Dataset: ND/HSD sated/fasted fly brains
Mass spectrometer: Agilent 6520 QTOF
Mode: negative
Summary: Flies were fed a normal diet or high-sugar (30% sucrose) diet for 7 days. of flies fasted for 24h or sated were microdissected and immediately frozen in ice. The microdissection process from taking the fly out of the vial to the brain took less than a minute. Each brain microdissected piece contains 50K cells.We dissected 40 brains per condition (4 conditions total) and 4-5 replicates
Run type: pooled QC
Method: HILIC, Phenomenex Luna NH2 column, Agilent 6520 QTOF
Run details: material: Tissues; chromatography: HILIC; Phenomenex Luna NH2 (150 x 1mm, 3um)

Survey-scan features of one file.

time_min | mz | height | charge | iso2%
28.01 | 722.472 | 7.7e3 | 2 | -
28.01 | 171.103 | 5.8e3 | - | -
28.03 | 697.465 | 7.5e3 | 2 | -
28.04 | 810.462 | 4.6e3 | 2 | -
28.06 | 710.472 | 1.7e4 | 2 | -
28.08 | 797.455 | 3.9e3 | 2 | -
28.11 | 723.480 | 2.2e4 | 2 | -
28.14 | 724.485 | 9.6e3 | 2 | -
28.16 | 451.306 | 2.3e4 | 1 | 8
28.19 | 330.902 | 3.8e3 | - | -
28.21 | 283.044 | 8.2e3 | 2 | -
28.21 | 157.087 | 8.1e3 | 1 | -
28.23 | 234.915 | 9.5e3 | - | -
28.24 | 545.278 | 3.1e3 | 1 | -
28.26 | 195.906 | 2.9e3 | - | -
28.43 | 312.892 | 7.8e3 | - | -
28.43 | 294.883 | 3.7e3 | - | -
28.51 | 390.863 | 3.1e3 | 1 | -
28.59 | 437.290 | 8.0e3 | - | -
28.63 | 310.902 | 3.2e3 | - | -
28.78 | 157.120 | 3.5e3 | - | -
28.91 | 480.304 | 1.2e4 | - | -
28.96 | 479.301 | 3.5e4 | - | -
28.96 | 310.902 | 2.9e3 | - | -
28.98 | 336.898 | 8.2e3 | 1 | -
29.01 | 258.035 | 6.4e3 | 2 | -
29.13 | 252.961 | 3.8e3 | - | -
29.36 | 252.965 | 5.7e3 | 2 | -
29.53 | 251.970 | 6.8e3 | - | -
29.54 | 252.966 | 5.9e3 | - | -
30.59 | 194.907 | 5.0e3 | - | -
31.09 | 396.864 | 6.1e3 | - | -
31.09 | 474.842 | 5.3e3 | - | -
31.44 | 208.934 | 4.9e3 | - | -
31.79 | 210.927 | 3.1e3 | - | -
31.82 | 157.122 | 3.1e3 | 1 | -
32.36 | 210.928 | 3.0e3 | - | -
34.07 | 210.928 | 3.3e3 | - | -
35.22 | 210.928 | 3.1e3 | - | -
